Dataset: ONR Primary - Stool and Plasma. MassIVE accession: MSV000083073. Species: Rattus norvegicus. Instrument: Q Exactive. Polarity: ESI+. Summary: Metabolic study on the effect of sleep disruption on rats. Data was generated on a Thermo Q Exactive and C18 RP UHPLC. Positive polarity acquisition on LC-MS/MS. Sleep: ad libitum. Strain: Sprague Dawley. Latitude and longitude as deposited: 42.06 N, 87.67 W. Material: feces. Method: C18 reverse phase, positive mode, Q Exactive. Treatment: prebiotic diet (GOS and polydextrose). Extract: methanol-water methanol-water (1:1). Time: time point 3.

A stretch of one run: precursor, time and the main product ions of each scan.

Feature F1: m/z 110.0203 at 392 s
++++, 70-100%	87.0046
++, 10-30%	67.0549 69.0705 88.0047 96.0098 97.0099
+, 0-10%	55.0550 68.9435 72.9377 77.9993 81.0705 86.0069 90.9482

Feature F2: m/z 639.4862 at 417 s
++++, 70-100%	339.2204
+++, 30-70%	321.2096 357.2310
++, 10-30%	375.2415
+, 0-10%	340.2233 358.2334 380.2450 639.4875

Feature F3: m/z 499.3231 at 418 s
++++, 70-100%	499.3165
+, 0-10%	58.0416 84.0814 133.8913 221.9072 347.2544

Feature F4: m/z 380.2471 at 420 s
++++, 70-100%	339.2206
+++, 30-70%	357.2313
++, 10-30%	321.2089 340.2250
+, 0-10%	80.9486 310.0533

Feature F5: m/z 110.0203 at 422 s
++++, 70-100%	87.0046
++, 10-30%	88.0047 96.0097 97.0099
+, 0-10%	67.0549 77.9993 86.0069 90.9481

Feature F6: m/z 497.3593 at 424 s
++++, 70-100%	497.3667
+, 0-10%	77.9585 89.0604 131.8403 203.7959 254.1496 345.2390

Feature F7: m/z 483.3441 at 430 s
++++, 70-100%	483.3412
+, 0-10%	98.8608 118.1421 223.9125

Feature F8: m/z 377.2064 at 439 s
++++, 70-100%	377.2060
+++, 30-70%	229.1173
+, 0-10%	84.9241 314.9790

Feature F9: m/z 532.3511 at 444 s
++++, 70-100%	120.9662 164.0082
++, 10-30%	72.0815 104.0533 207.1161
+, 0-10%	56.0501 76.0762 106.0490 106.1255 150.8950 208.1199 309.1660 511.4832 532.3516

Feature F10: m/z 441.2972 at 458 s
++++, 70-100%	441.2951
+, 0-10%	54.9906 63.0904 81.0705 83.0497 95.0859 107.0857 109.1017 121.1016 133.1014 277.2135 290.8270 417.0294 423.3610

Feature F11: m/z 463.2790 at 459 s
++++, 70-100%	463.2787
+++, 30-70%	299.1955
+, 0-10%	84.8968 126.8937 131.9928 137.9963 413.4694

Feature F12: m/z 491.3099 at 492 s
++++, 70-100%	491.3102
+++, 30-70%	341.2423
+, 0-10%	141.0727 342.2462

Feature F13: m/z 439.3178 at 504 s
++++, 70-100%	439.3153
+, 0-10%	81.0706 95.0855 107.0860 135.1168 216.2500 289.2477 304.8475

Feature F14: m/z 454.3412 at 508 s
++++, 70-100%	454.3411
++, 10-30%	172.0495 305.2830
+, 0-10%	59.9564 93.0231 136.0582 167.1258 200.1614 258.2217

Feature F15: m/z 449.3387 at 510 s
++++, 70-100%	449.3384
++, 10-30%	155.0101
+, 0-10%	50.8945 53.9258 57.0706 59.9990 93.0453

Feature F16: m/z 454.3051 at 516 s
++++, 70-100%	454.2996
+++, 30-70%	291.2291
+, 0-10%	77.0736 237.1212

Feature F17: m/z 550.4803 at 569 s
++++, 70-100%	550.4799
+, 0-10%	54.0581 92.9400 106.0193 232.1650 284.7502 298.3496

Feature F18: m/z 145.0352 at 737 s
++++, 70-100%	122.0194
++, 10-30%	84.9603 121.9664
+, 0-10%	97.0080 145.0355
